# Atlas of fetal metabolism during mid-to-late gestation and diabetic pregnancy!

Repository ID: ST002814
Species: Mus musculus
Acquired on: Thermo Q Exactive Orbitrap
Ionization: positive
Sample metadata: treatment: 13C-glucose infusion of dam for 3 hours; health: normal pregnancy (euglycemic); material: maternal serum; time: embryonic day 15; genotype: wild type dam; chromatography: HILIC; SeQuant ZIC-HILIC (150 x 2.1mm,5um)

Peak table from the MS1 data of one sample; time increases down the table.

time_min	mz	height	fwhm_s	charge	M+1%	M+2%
7.32	130.0416	1.0e5	15	-	-	-
7.32	127.0207	7.4e4	12	-	-	-
7.32	177.1227	7.2e4	18	-	-	-
7.32	135.0663	6.7e4	36	-	-	-
7.37	130.0330	2.9e5	18	-	-	-
7.37	130.0888	2.8e5	18	-	-	-
7.37	522.1182	2.7e5	18	-	-	-
7.37	129.0655	2.6e5	27	-	-	-
7.37	130.0646	2.0e5	30	-	-	-
7.37	189.1225	1.9e5	25	-	-	-
7.37	131.0467	1.4e5	24	-	-	-
7.37	516.1896	1.4e5	25	-	-	-
7.37	217.1286	1.2e5	27	-	-	-
7.37	521.2067	1.1e5	27	-	-	-
7.37	150.1343	1.1e5	24	-	-	-
7.37	132.0400	6.6e4	18	-	-	-
7.37	302.1444	6.4e4	15	-	-	-
7.37	126.0591	5.8e4	15	-	-	-
7.37	514.1909	5.7e4	18	-	-	-
7.42	171.0758	2.4e5	30	-	-	-
7.42	272.0899	1.4e5	15	-	-	-
7.42	544.0996	1.4e5	15	-	-	-
7.42	86.0513	1.3e5	27	-	-	-
7.42	419.0851	1.0e5	18	-	-	-
7.42	258.0742	9.4e4	15	-	-	-
7.42	294.0715	7.4e4	15	-	-	-
7.42	161.0915	5.6e4	18	-	-	-
7.42	391.2823	4.3e4	33	-	-	-
7.42	116.0341	3.9e4	18	-	-	-
7.47	130.0664	2.9e5	18	-	-	-
7.47	130.0342	2.8e5	18	-	-	-
7.47	296.1543	2.7e5	21	-	-	-
7.47	185.0316	1.8e5	22	-	-	-
7.47	130.0547	1.7e5	21	-	-	-
7.47	155.0419	1.6e5	18	-	-	-
7.47	543.1722	1.3e5	12	1	48	-
7.47	85.0479	1.2e5	24	-	-	-
7.47	297.1573	1.1e5	15	-	-	-
7.47	152.0468	1.0e5	198	-	-	-
7.47	130.0692	8.6e4	24	-	-	-
7.47	131.0369	6.7e4	18	-	-	-
7.47	75.0312	6.5e4	21	-	-	-
7.47	131.0693	6.2e4	25	-	-	-
7.47	261.1434	6.0e4	18	-	-	-
7.52	130.0114	2.3e5	18	-	-	-
7.52	268.1013	2.3e5	27	1	18	-
7.52	173.0913	1.5e5	18	-	-	-
7.52	315.1259	1.4e5	15	-	-	-
7.52	225.1223	1.1e5	21	-	-	-
7.52	295.1123	1.1e5	15	-	-	-
7.52	367.1330	9.9e4	18	-	-	-
7.52	150.0662	9.3e4	27	-	-	-
7.52	258.1437	7.9e4	18	-	-	-
7.52	278.1234	7.5e4	12	-	-	-
7.52	84.0422	6.8e4	18	-	-	-
7.52	274.1211	6.0e4	15	-	-	-
7.52	103.0777	5.3e4	24	-	-	-
7.57	307.1123	1.3e5	21	-	-	-
7.57	146.0918	9.6e4	18	-	-	-
7.57	714.3715	9.5e4	30	-	-	-
7.57	345.0589	8.1e4	15	-	-	-
7.57	264.0524	5.8e4	15	-	-	-
7.57	518.1966	5.6e4	25	-	-	-
7.57	160.1076	4.9e4	15	-	-	-
7.57	144.9821	4.7e4	18	-	-	-
7.62	143.1175	2.4e5	21	-	-	-
7.62	363.1491	2.4e5	15	-	-	-
7.62	208.1172	2.0e5	33	-	-	-
7.62	786.0934	1.3e5	12	-	-	-
7.62	222.1066	8.4e4	24	-	-	-
7.67	420.0906	2.9e5	18	-	-	-
7.67	219.0967	2.7e5	24	1	27	-
7.67	463.0963	1.2e5	21	-	-	-
7.67	547.1171	9.1e4	15	-	-	-
7.67	292.1129	9.1e4	24	-	-	-
7.72	134.0443	2.6e5	46	-	-	-
7.72	514.1162	2.6e5	21	1	35	-
7.72	421.0745	2.6e5	15	2	36	-
7.72	516.1223	1.1e5	12	-	-	-
7.72	189.0863	1.1e5	24	-	-	-
7.72	558.5688	1.0e5	12	-	-	-
7.72	326.1069	7.2e4	18	-	-	-
7.77	991.1154	2.2e5	21	1	36	-
7.77	618.1100	1.6e5	18	1	34	-
7.77	293.1707	1.5e5	21	-	-	-
7.77	330.9588	1.5e5	24	-	-	-
7.77	393.0440	1.3e5	15	-	-	-
7.77	464.0805	6.7e4	18	-	-	-
7.77	360.1485	5.3e4	18	-	-	-
7.82	376.0625	2.3e5	24	-	-	-
7.82	818.1088	2.1e5	18	2	76	-
7.82	308.0899	2.1e5	97	-	-	-
7.82	82.7600	2.0e5	24	-	-	-
7.82	287.0537	1.7e5	21	-	-	-
7.82	259.0669	1.2e5	9	-	-	-
7.82	276.1948	9.9e4	119	-	-	-
7.82	495.1288	9.5e4	15	-	-	-
7.82	139.0174	8.9e4	28	-	-	-
7.82	73.5642	8.6e4	15	-	-	-
7.82	140.0002	6.9e4	21	-	-	-
7.82	192.0769	5.6e4	18	-	-	-
7.82	172.1519	4.6e4	116	-	-	-
7.87	203.1132	2.6e5	28	-	-	-
7.87	331.0168	2.5e5	24	-	-	-
7.87	498.0572	2.3e5	21	-	-	-
7.87	323.0546	2.0e5	22	2	38	-
7.87	406.0750	1.9e5	21	-	-	-
7.87	175.0309	1.8e5	24	-	-	-
7.87	107.0532	1.3e5	31	-	-	-
7.87	271.5691	1.2e5	30	-	-	-
7.87	328.0803	1.2e5	24	-	-	-
7.87	91.2863	1.1e5	15	-	-	-
7.87	166.0254	1.0e5	21	-	-	-
7.87	975.6401	9.9e4	15	-	-	-
7.87	391.1008	9.4e4	18	-	-	-
7.87	291.0840	9.4e4	30	-	-	-
7.87	461.1347	9.3e4	15	-	-	-
7.87	440.0794	7.6e4	21	-	-	-
7.87	146.0432	5.9e4	31	-	-	-
7.87	88.0396	4.6e4	12	-	-	-
7.87	175.0707	3.8e4	34	-	-	-
7.87	207.1585	3.8e4	125	-	-	-
7.87	205.0852	3.8e4	25	-	-	-
7.92	175.1072	2.4e5	28	-	-	-
7.92	645.6036	2.2e5	19	1	33	-
7.92	420.1079	2.2e5	22	-	-	-
7.92	339.0339	1.8e5	24	-	-	-
7.92	810.1207	1.7e5	15	2	72	-
7.92	247.0915	1.4e5	34	-	-	-
7.92	649.0966	1.4e5	25	1	44	-
7.92	294.1524	1.3e5	31	-	-	-
7.92	294.2329	1.2e5	31	-	-	-
7.92	76.0397	1.2e5	40	-	-	-
7.92	71.7889	8.8e4	15	-	-	-
7.92	159.1123	5.8e4	120	-	-	-
7.92	73.5244	4.4e4	25	-	-	-
7.97	293.1339	2.4e5	28	-	-	-
7.97	331.0043	1.6e5	28	-	-	-
7.97	607.1556	1.3e5	22	-	-	-
7.97	480.0837	1.2e5	12	-	-	-
7.97	506.1383	1.2e5	19	1	49	-
7.97	78.7658	1.0e5	25	-	-	-
7.97	332.0924	1.0e5	25	-	-	-
7.97	88.0387	9.8e4	28	-	-	-
7.97	374.1027	9.3e4	25	-	-	-
7.97	803.1314	7.4e4	12	-	-	-
7.97	116.1068	6.8e4	25	-	-	-
7.97	217.1062	5.6e4	108	-	-	-
7.97	228.1223	4.5e4	56	-	-	-
8.02	315.0856	2.9e5	43	-	-	-
8.02	293.0694	2.8e5	27	-	-	-
8.02	293.1381	1.8e5	34	-	-	-
8.02	315.1017	1.5e5	19	-	-	-
8.02	315.1216	1.5e5	34	-	-	-
8.02	371.0738	1.4e5	43	-	-	-
8.02	222.0786	1.3e5	22	-	-	-
8.02	490.1612	1.3e5	19	-	-	-
8.02	637.1130	1.2e5	15	2	99	-
8.02	113.0709	1.0e5	28	-	-	-
8.02	970.6950	6.1e4	22	-	-	-
8.02	376.0817	4.9e4	19	-	-	-
8.02	164.0662	4.6e4	22	-	-	-
8.02	206.0661	3.8e4	47	-	-	-
8.07	315.0114	1.8e5	22	-	-	-
8.07	176.1272	1.3e5	19	-	-	-
8.07	176.0397	1.1e5	28	-	-	-
8.07	943.1838	1.0e5	22	1	80	61
8.07	114.0548	7.7e4	34	-	-	-
8.07	168.0431	7.7e4	28	-	-	-
8.07	497.0549	6.7e4	16	-	-	-
8.07	234.1327	5.6e4	95	-	-	-
8.07	468.1914	5.6e4	19	-	-	-
8.07	123.0401	5.1e4	28	-	-	-
8.07	667.0829	4.0e4	47	-	-	-
8.07	176.1180	3.2e4	19	-	-	-
8.13	346.0081	2.8e5	31	-	-	-
8.13	179.1125	2.2e5	28	1	16	-
8.13	293.0308	2.0e5	25	-	-	-
8.13	177.0994	1.3e5	28	-	-	-
8.13	315.0969	1.0e5	53	-	-	-
8.13	164.0912	9.4e4	28	-	-	-
8.13	363.0339	7.0e4	19	-	-	-
8.13	384.1130	6.6e4	19	-	-	-
8.13	70.0649	5.5e4	31	-	-	-
8.13	179.0632	3.3e4	57	-	-	-
8.18	334.0811	2.4e5	47	1	14	-
8.18	314.9226	1.6e5	12	-	-	-
8.18	176.0421	9.6e4	12	-	-	-
8.18	176.1299	8.4e4	19	-	-	-
8.18	400.2424	7.5e4	265	-	-	-
8.18	240.1417	5.2e4	108	-	-	-
8.18	238.0914	4.8e4	22	-	-	-
8.18	176.0920	4.4e4	28	-	-	-
8.18	255.0459	4.0e4	15	-	-	-
8.23	671.0662	1.1e5	21	-	-	-
8.23	176.0776	1.0e5	25	-	-	-
8.23	312.0187	9.3e4	21	-	-	-
8.23	351.1075	8.9e4	38	-	-	-
8.23	684.0458	8.5e4	21	-	-	-
8.23	504.1837	7.0e4	56	-	-	-
